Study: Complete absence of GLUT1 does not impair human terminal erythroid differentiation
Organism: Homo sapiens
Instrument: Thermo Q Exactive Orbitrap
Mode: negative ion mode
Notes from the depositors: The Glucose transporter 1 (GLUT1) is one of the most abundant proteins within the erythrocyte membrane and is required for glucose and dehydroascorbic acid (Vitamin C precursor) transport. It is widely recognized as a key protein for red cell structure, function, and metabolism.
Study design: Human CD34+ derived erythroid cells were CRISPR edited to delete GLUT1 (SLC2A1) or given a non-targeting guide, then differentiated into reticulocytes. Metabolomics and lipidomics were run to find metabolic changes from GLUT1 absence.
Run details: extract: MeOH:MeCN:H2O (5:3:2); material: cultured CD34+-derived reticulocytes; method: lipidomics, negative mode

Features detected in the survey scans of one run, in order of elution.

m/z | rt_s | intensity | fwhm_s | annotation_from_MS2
347.2592 | 139 | 5.7e5 | 3 |
683.3917 | 139 | 2.7e5 | 2 |
604.3623 | 141 | 2.7e5 | 3 |
321.2106 | 141 | 2.7e5 | 3 |
464.2782 | 142 | 8.6e5 | 2 | LPE 17:1, C22H44NO7P [M-H]-
554.3462 | 142 | 1.6e7 | 3 |
480.3093 | 142 | 1.5e6 | 3 |
281.2486 | 142 | 3.8e5 | 4 |
684.4097 | 142 | 3.3e5 | 2 |
557.3206 | 142 | 2.3e5 | 3 |
636.3501 | 142 | 2.3e5 | 3 |
750.4074 | 143 | 3.2e5 | 3 |
239.2013 | 143 | 2.4e5 | 3 |
687.4114 | 143 | 2.2e5 | 3 |
299.2016 | 143 | 1.2e6 | 3 |
654.3627 | 143 | 8.5e5 | 3 |
299.2591 | 143 | 3.3e5 | 4 |
640.3468 | 143 | 3.2e5 | 3 |
599.3203 | 144 | 4.3e6 | 3 | LPI 18:0, C27H53O12P [M-H]-
524.2993 | 144 | 2.4e6 | 3 |
158.9744 | 144 | 1.1e6 | 8 |
622.3363 | 144 | 1.0e6 | 3 |
582.3414 | 144 | 5.6e5 | 3 |
502.2941 | 144 | 2.4e5 | 4 |
473.2825 | 144 | 5.2e6 | 3 |
452.2783 | 144 | 3.0e6 | 3 |
393.3012 | 144 | 2.8e5 | 2 |
227.2012 | 145 | 6.6e6 | 3 |
580.3621 | 145 | 3.2e6 | 3 |
550.3152 | 145 | 4.1e5 | 2 |
506.3247 | 145 | 2.7e5 | 3 |
528.3096 | 146 | 1.9e6 | 4 | LPE 22:4, C27H48NO7P [M-H]-
277.2172 | 146 | 2.6e5 | 3 |
610.3731 | 146 | 2.1e5 | 3 |
407.3167 | 147 | 3.4e5 | 3 |
478.2940 | 147 | 1.2e6 | 5 |
650.3678 | 147 | 2.8e5 | 4 |
524.3512 | 147 | 2.2e5 | 2 |
441.1954 | 148 | 1.8e6 | 2 |
522.2017 | 148 | 1.3e6 | 2 |
540.3674 | 148 | 6.0e5 | 3 |
740.4726 | 148 | 4.7e5 | 2 |
671.4169 | 148 | 3.7e5 | 6 |
538.3515 | 148 | 3.2e5 | 4 |
459.2062 | 148 | 3.1e5 | 2 |
313.2175 | 148 | 2.9e5 | 4 |
395.2438 | 149 | 8.0e5 | 3 |
734.4127 | 149 | 5.9e5 | 2 |
568.3622 | 149 | 1.3e6 | 5 |
578.3467 | 149 | 2.2e5 | 3 |
253.2172 | 150 | 2.1e6 | 4 |
489.2778 | 150 | 3.2e5 | 2 |
327.2331 | 150 | 3.2e5 | 2 |
436.2834 | 150 | 5.1e5 | 2 |
566.3830 | 151 | 5.7e5 | 3 |
698.4757 | 152 | 4.3e5 | 3 |
635.4798 | 152 | 4.0e5 | 2 |
385.3073 | 152 | 4.4e5 | 3 |
692.4513 | 152 | 3.9e5 | 2 |
708.4462 | 152 | 3.5e5 | 3 |
294.1349 | 153 | 3.3e5 | 3 |
303.2330 | 154 | 3.8e6 | 3 |
241.2170 | 154 | 3.5e6 | 3 |
462.2992 | 154 | 5.9e5 | 3 |
421.2960 | 154 | 4.1e5 | 3 | C25H41O5-
727.4430 | 154 | 5.8e5 | 3 |
279.2328 | 155 | 1.1e7 | 3 |
653.4061 | 155 | 1.7e6 | 4 |
530.3251 | 155 | 8.6e5 | 4 |
341.2696 | 155 | 3.1e5 | 4 |
561.3797 | 155 | 2.8e5 | 3 |
737.3393 | 155 | 2.1e5 | 3 |
582.3775 | 156 | 5.1e7 | 3 |
508.3397 | 156 | 4.3e6 | 3 |
866.5767 | 156 | 2.7e6 | 4 |
559.3460 | 156 | 2.0e6 | 3 |
577.3568 | 156 | 1.8e6 | 3 |
640.3524 | 156 | 1.6e6 | 3 |
585.3521 | 156 | 6.6e5 | 4 |
664.3804 | 156 | 6.1e5 | 3 |
661.3888 | 156 | 5.2e5 | 3 |
568.3618 | 156 | 4.8e5 | 3 |
437.3271 | 156 | 2.6e5 | 3 |
558.3345 | 156 | 2.4e5 | 3 |
655.4216 | 157 | 3.8e7 | 4 |
718.4172 | 157 | 9.9e6 | 4 |
739.4540 | 157 | 2.7e6 | 4 |
691.3983 | 157 | 2.2e6 | 4 |
815.4046 | 157 | 6.6e5 | 3 |
610.3724 | 157 | 6.2e5 | 3 |
715.4431 | 157 | 5.0e5 | 3 |
677.4026 | 157 | 2.6e5 | 3 |
507.3477 | 157 | 6.1e6 | 3 |
480.3095 | 157 | 2.9e6 | 4 |
329.2486 | 157 | 5.3e5 | 4 |
434.3180 | 157 | 4.8e5 | 2 |
578.3454 | 157 | 4.7e5 | 3 |
306.1347 | 157 | 4.7e5 | 3 |
341.1973 | 157 | 2.6e5 | 2 |
435.3233 | 157 | 2.5e5 | 2 |
301.2172 | 157 | 2.2e5 | 4 |
570.3435 | 157 | 2.1e5 | 3 |
267.2329 | 158 | 1.3e6 | 4 |
481.3324 | 159 | 8.5e5 | 3 |
892.5922 | 159 | 3.5e5 | 8 |
250.1447 | 159 | 2.7e5 | 4 |
768.5039 | 160 | 2.2e5 | 2 |
305.2486 | 160 | 1.2e6 | 3 |
239.0593 | 160 | 4.4e5 | 5 |
850.5806 | 160 | 2.5e5 | 4 |
239.0232 | 160 | 2.2e5 | 2 |
846.5504 | 160 | 3.8e5 | 5 |
255.6571 | 160 | 3.5e5 | 3 |
880.5923 | 160 | 2.5e5 | 4 |
255.2327 | 161 | 1.7e8 | 3 |
337.2361 | 161 | 2.5e6 | 3 |
158.9744 | 161 | 1.6e6 | 16 |
389.2908 | 161 | 1.2e6 | 3 |
568.3985 | 161 | 6.4e5 | 3 |
533.4551 | 161 | 6.0e5 | 3 |
511.4731 | 161 | 4.8e5 | 3 |
270.1679 | 161 | 4.6e5 | 3 |
585.5094 | 161 | 4.5e5 | 3 |
585.5288 | 161 | 4.3e5 | 3 |
340.2104 | 161 | 3.5e5 | 3 |
244.8970 | 161 | 2.9e5 | 19 |
353.2099 | 161 | 2.5e5 | 3 |
566.3829 | 161 | 2.5e5 | 3 |
596.3938 | 162 | 3.2e5 | 5 |
591.3902 | 162 | 2.2e5 | 3 |
465.3042 | 163 | 7.0e6 | 3 |
736.4777 | 163 | 2.4e5 | 4 |
464.3146 | 164 | 2.0e6 | 3 |
466.3299 | 164 | 2.8e5 | 2 |
937.6224 | 164 | 2.2e5 | 6 |
281.2486 | 164 | 1.7e7 | 3 |
363.2519 | 164 | 2.4e5 | 3 |
331.2644 | 165 | 1.5e6 | 3 |
711.4481 | 165 | 5.3e5 | 2 |
936.6189 | 165 | 3.7e5 | 7 |
479.3202 | 165 | 2.6e5 | 3 |
413.3386 | 166 | 4.4e5 | 3 |
571.2407 | 166 | 2.2e5 | 4 |
652.2472 | 166 | 2.2e5 | 4 |
894.6083 | 166 | 3.4e6 | 3 |
479.3743 | 166 | 9.2e5 | 3 |
205.1592 | 166 | 2.6e5 | 3 |
652.4202 | 167 | 3.5e5 | 3 |
576.3674 | 167 | 7.7e5 | 2 | PE 24:1, C29H56NO8P [M-H]-
269.2486 | 168 | 5.0e6 | 3 |
369.3011 | 168 | 4.3e5 | 4 |
515.2143 | 168 | 4.3e5 | 3 |
596.2209 | 168 | 2.4e5 | 3 |
242.1760 | 168 | 8.7e5 | 3 | C13H24NO3-
307.2644 | 168 | 3.5e5 | 3 |
848.5664 | 169 | 1.8e6 | 4 |
493.3360 | 169 | 2.2e5 | 3 |
415.3220 | 169 | 2.1e5 | 3 |
381.2288 | 170 | 1.2e6 | 3 |
874.5823 | 170 | 7.9e5 | 5 |
313.0787 | 170 | 3.0e5 | 3 |
441.2500 | 170 | 4.2e5 | 3 |
846.5510 | 171 | 5.1e5 | 4 |
477.3588 | 171 | 3.2e5 | 4 |
146.9648 | 172 | 7.5e5 | 8 |
158.9744 | 173 | 2.1e6 | 18 |
859.5374 | 173 | 6.8e5 | 3 |
922.5333 | 173 | 4.1e5 | 3 |
159.9746 | 173 | 2.5e5 | 44 |
417.3223 | 173 | 1.9e6 | 3 |
590.3830 | 173 | 7.0e5 | 3 |
680.4512 | 173 | 6.3e5 | 3 |
862.5821 | 173 | 2.8e5 | 8 |
333.2799 | 173 | 2.7e5 | 3 |
283.2641 | 174 | 1.2e8 | 3 |
365.2672 | 174 | 2.2e6 | 3 |
243.8991 | 174 | 1.4e6 | 20 |
613.5599 | 174 | 7.1e5 | 3 |
589.5177 | 174 | 5.5e5 | 2 |
201.9267 | 174 | 5.0e5 | 3 |
641.5727 | 174 | 5.0e5 | 2 |
368.2418 | 174 | 4.9e5 | 3 |
245.8946 | 174 | 4.8e5 | 23 |
567.5357 | 174 | 4.8e5 | 2 |
283.7601 | 174 | 4.1e5 | 2 |
918.6082 | 174 | 3.3e5 | 7 |
383.3168 | 174 | 3.1e5 | 5 |
381.2409 | 174 | 2.1e5 | 3 |
947.5898 | 175 | 2.5e5 | 3 |
824.5094 | 175 | 2.9e5 | 4 |
706.4669 | 175 | 2.2e5 | 3 |
826.5248 | 176 | 4.3e5 | 8 |
309.2800 | 176 | 3.8e5 | 3 |
901.5458 | 177 | 4.9e5 | 7 |
876.5975 | 177 | 4.7e6 | 5 |
571.2406 | 177 | 3.5e5 | 2 |
187.0968 | 178 | 1.3e6 | 3 | C9H16O4 [M-H]-
165.0399 | 178 | 6.2e5 | 3 |
141.0157 | 178 | 4.6e5 | 24 |
511.2737 | 178 | 3.6e5 | 3 |
802.5601 | 178 | 2.6e5 | 6 |
655.4221 | 179 | 8.5e5 | 3 |
994.5905 | 179 | 5.9e5 | 3 |
397.3323 | 179 | 5.8e5 | 3 |
571.4369 | 179 | 5.4e5 | 3 |
694.4670 | 179 | 4.2e5 | 3 |
149.0085 | 179 | 3.3e5 | 3 |
931.5948 | 179 | 3.3e5 | 3 |
1091.5777 | 179 | 2.2e5 | 3 |
874.5822 | 180 | 1.2e6 | 5 |
832.5714 | 180 | 4.0e6 | 5 |
297.2799 | 180 | 7.1e5 | 3 |
705.5194 | 181 | 3.9e5 | 2 |
817.5035 | 181 | 2.6e5 | 4 |
830.5561 | 181 | 1.8e6 | 6 |
816.5765 | 181 | 3.2e5 | 5 |
730.5035 | 181 | 2.3e5 | 3 |
902.6132 | 181 | 2.2e5 | 7 |
793.5033 | 182 | 3.0e5 | 4 |
708.4827 | 183 | 1.9e6 | 3 |
830.4985 | 183 | 1.1e6 | 3 | C46H74NO10P [M-H]-
571.4371 | 183 | 5.5e5 | 2 |
987.6210 | 183 | 4.9e5 | 3 |
731.5352 | 183 | 3.9e5 | 4 |
623.3084 | 183 | 3.1e5 | 2 |
846.5868 | 183 | 3.3e5 | 7 |
835.5889 | 183 | 3.0e5 | 7 |
158.9744 | 184 | 1.4e6 | 6 |
843.5190 | 184 | 3.7e5 | 4 |
411.3481 | 184 | 2.5e5 | 6 |
819.5191 | 184 | 7.9e5 | 4 |
515.2141 | 184 | 6.1e5 | 3 |
856.5715 | 184 | 5.8e5 | 6 |
913.5841 | 184 | 5.3e5 | 3 |
806.4987 | 184 | 4.5e5 | 5 |
719.5350 | 184 | 2.8e5 | 3 |
311.2956 | 185 | 2.5e6 | 3 |
860.6024 | 185 | 2.4e6 | 5 |
769.5028 | 185 | 4.5e5 | 4 |
557.4691 | 185 | 4.4e5 | 3 |
620.4645 | 185 | 2.8e5 | 3 |
856.5135 | 185 | 2.4e5 | 4 |
915.5994 | 186 | 1.3e7 | 4 |
978.5948 | 186 | 3.7e6 | 4 |
951.5762 | 186 | 1.1e6 | 4 |
975.6208 | 186 | 1.0e6 | 4 |
857.5186 | 186 | 8.9e5 | 4 |
832.5138 | 186 | 8.3e5 | 5 |
239.0593 | 186 | 7.2e5 | 4 |
858.5868 | 186 | 7.1e5 | 13 |
845.5343 | 186 | 7.1e5 | 4 |
795.5188 | 186 | 6.7e5 | 5 | PG 38:5, C44H77O10P [M-H]-
754.5033 | 186 | 5.3e5 | 5 |
165.0398 | 186 | 5.1e5 | 4 |
999.6316 | 186 | 4.7e5 | 4 |
1075.5820 | 186 | 4.0e5 | 4 |
762.5085 | 186 | 2.9e5 | 5 |
869.5339 | 186 | 2.6e5 | 5 |
337.3113 | 186 | 2.4e5 | 3 |
782.4985 | 187 | 1.2e6 | 3 | C42H74NO10P [M-H]-
499.3794 | 187 | 7.6e5 | 2 |
461.3637 | 187 | 3.1e5 | 3 |
780.5187 | 187 | 2.5e5 | 14 |
985.6047 | 187 | 2.2e5 | 4 |
883.5348 | 188 | 7.3e5 | 4 | PI 38:5, C47H81O13P [M-H]-
745.5035 | 188 | 2.9e5 | 4 |
808.5139 | 189 | 9.7e6 | 4 |
821.5341 | 189 | 7.1e5 | 6 |
797.5336 | 189 | 5.1e5 | 8 |
425.3638 | 189 | 4.0e5 | 4 |
859.5898 | 189 | 3.7e5 | 7 |
733.5507 | 189 | 7.7e6 | 3 |
771.5187 | 189 | 6.6e5 | 6 |
564.3445 | 189 | 5.4e5 | 3 |
659.5120 | 189 | 4.9e5 | 3 |
871.5498 | 189 | 4.7e5 | 4 |
736.5246 | 189 | 4.7e5 | 3 |
847.5495 | 189 | 4.4e5 | 6 |
796.5142 | 190 | 2.0e6 | 3 |
738.5079 | 190 | 5.2e5 | 7 |
325.3112 | 190 | 4.2e5 | 4 |
784.5132 | 190 | 3.5e5 | 5 |
759.5661 | 191 | 9.1e6 | 3 |
762.5393 | 191 | 7.5e5 | 3 |
823.5505 | 191 | 6.1e5 | 6 | PG 40:5, C46H81O10P [M-H]-
764.5233 | 191 | 5.2e5 | 9 |
685.5276 | 191 | 5.2e5 | 3 |
782.5343 | 191 | 2.1e5 | 14 |
134.8934 | 191 | 3.2e5 | 8 |
735.5218 | 191 | 3.0e5 | 3 |
884.6025 | 191 | 2.8e5 | 9 |
810.9548 | 191 | 2.3e5 | 4 |
834.5293 | 192 | 8.5e6 | 3 |
223.0278 | 192 | 2.3e6 | 4 |
860.5448 | 192 | 1.8e6 | 4 |
239.0593 | 192 | 1.4e6 | 3 |
760.5164 | 192 | 6.2e5 | 3 |
313.0785 | 192 | 5.1e5 | 4 |
445.3685 | 192 | 4.8e5 | 3 |
446.3757 | 192 | 4.5e5 | 3 |
873.5647 | 192 | 3.4e5 | 6 |
856.5121 | 192 | 3.2e5 | 3 |
224.0269 | 192 | 3.2e5 | 4 |
798.5366 | 192 | 3.1e5 | 9 |
894.2059 | 192 | 2.4e5 | 3 |
225.0247 | 192 | 2.3e5 | 4 |
439.3791 | 192 | 2.1e5 | 5 |
810.5291 | 193 | 1.1e8 | 4 |
885.5498 | 193 | 1.4e7 | 4 |
747.5660 | 193 | 2.7e6 | 4 |
788.5455 | 193 | 1.0e6 | 5 |
655.4218 | 193 | 8.7e5 | 4 |
747.5186 | 193 | 8.6e5 | 3 | PG 34:1, C40H77O10P [M-H]-
910.4553 | 193 | 8.3e5 | 3 |
1223.7603 | 193 | 5.2e5 | 5 |
971.6246 | 193 | 4.1e5 | 3 |
911.5642 | 193 | 3.0e5 | 4 |
849.5662 | 193 | 2.6e5 | 4 |
1286.7568 | 193 | 2.1e5 | 6 |
409.3109 | 194 | 2.0e7 | 4 |
832.5112 | 194 | 2.2e6 | 4 |
824.5456 | 194 | 1.6e6 | 5 |
786.5300 | 194 | 1.2e6 | 3 | PS 36:2, C42H78NO10P [M-H]-
773.5344 | 194 | 7.5e5 | 4 |
927.4703 | 194 | 5.9e5 | 4 |
926.4698 | 194 | 5.1e5 | 4 |
734.4777 | 194 | 5.1e5 | 4 |
848.4857 | 194 | 3.0e5 | 4 |
895.5065 | 194 | 2.3e5 | 4 |
836.5441 | 195 | 9.1e6 | 6 |
1119.7143 | 195 | 2.1e6 | 3 |
339.3266 | 195 | 2.1e6 | 4 |
710.4768 | 195 | 9.3e5 | 4 |
811.9622 | 195 | 2.9e5 | 4 |
773.5835 | 195 | 2.8e5 | 4 |
850.5620 | 195 | 2.3e5 | 7 |
814.5600 | 196 | 3.4e6 | 4 |
862.5605 | 196 | 2.2e6 | 4 |
365.3422 | 196 | 1.5e6 | 3 |
888.5713 | 196 | 1.0e6 | 7 |
799.5488 | 196 | 2.7e5 | 6 |
761.5815 | 197 | 3.9e7 | 4 |
764.5529 | 197 | 3.6e6 | 4 |
736.4926 | 197 | 3.3e6 | 5 |
786.5071 | 197 | 2.9e6 | 5 | PE 40:8, C45H74NO8P [M-H]-
687.5427 | 197 | 2.3e6 | 4 |
737.5370 | 197 | 1.6e6 | 4 |
913.5814 | 197 | 4.0e5 | 4 |
297.0469 | 197 | 3.9e5 | 16 |
838.5597 | 198 | 8.9e6 | 5 |
864.5757 | 198 | 6.9e6 | 5 |
787.5972 | 198 | 3.9e6 | 3 |
791.5643 | 198 | 3.7e6 | 3 |
890.5912 | 198 | 9.1e5 | 6 |
313.0784 | 198 | 8.5e5 | 11 |
724.4934 | 198 | 5.9e5 | 4 |
867.5498 | 198 | 4.6e5 | 3 |
549.5251 | 198 | 2.9e5 | 6 |
852.5744 | 198 | 2.7e5 | 6 |
723.4970 | 198 | 2.5e5 | 9 |
1207.7648 | 198 | 2.2e5 | 6 |
840.5756 | 199 | 7.0e7 | 4 |
762.5082 | 199 | 7.4e6 | 6 |
1254.7667 | 199 | 5.3e6 | 3 |
843.5502 | 199 | 2.9e6 | 4 |
915.5988 | 199 | 2.9e6 | 3 |
1191.7699 | 199 | 2.0e6 | 4 |
712.4923 | 199 | 1.5e6 | 3 |
826.5605 | 199 | 1.3e6 | 6 |
922.5793 | 199 | 1.0e6 | 4 |
793.5333 | 199 | 6.9e5 | 4 |
818.5325 | 199 | 6.6e5 | 7 |
353.3423 | 199 | 5.4e5 | 4 |
134.8933 | 199 | 4.1e5 | 18 |
775.5974 | 199 | 4.0e5 | 4 |
593.3727 | 199 | 3.7e5 | 19 |
1270.7610 | 199 | 3.4e5 | 4 |
290.9688 | 199 | 2.3e5 | 16 |
533.3520 | 199 | 2.3e5 | 18 |
816.5760 | 200 | 5.9e7 | 4 | PC 34:2, C42H80NO8P [M+CH3COO]-
866.5910 | 200 | 1.0e7 | 4 |
788.5231 | 200 | 4.9e6 | 4 | PE 40:7, C45H76NO8P [M-H]-
819.5501 | 200 | 2.3e6 | 4 |
688.4921 | 200 | 1.6e6 | 4 |
1189.7558 | 200 | 1.2e6 | 4 |
898.5788 | 200 | 8.7e5 | 4 |
802.5603 | 200 | 8.7e5 | 8 |
720.4976 | 200 | 7.9e5 | 4 |
1252.7517 | 200 | 7.0e5 | 3 |
743.5422 | 200 | 6.6e5 | 4 |
779.5640 | 200 | 2.2e5 | 4 |
738.5079 | 201 | 5.7e7 | 5 | PE 36:4, C41H74NO8P [M-H]-
764.5233 | 201 | 3.5e7 | 4 |
714.5080 | 201 | 4.5e6 | 4 | PE 34:2, C39H74NO8P [M-H]-
533.4060 | 201 | 2.9e6 | 19 |
594.5100 | 201 | 1.9e6 | 4 |
473.3847 | 201 | 1.5e6 | 18 |
804.5760 | 201 | 1.5e6 | 6 |
165.0397 | 201 | 1.3e6 | 9 |
892.6069 | 201 | 1.2e6 | 6 |
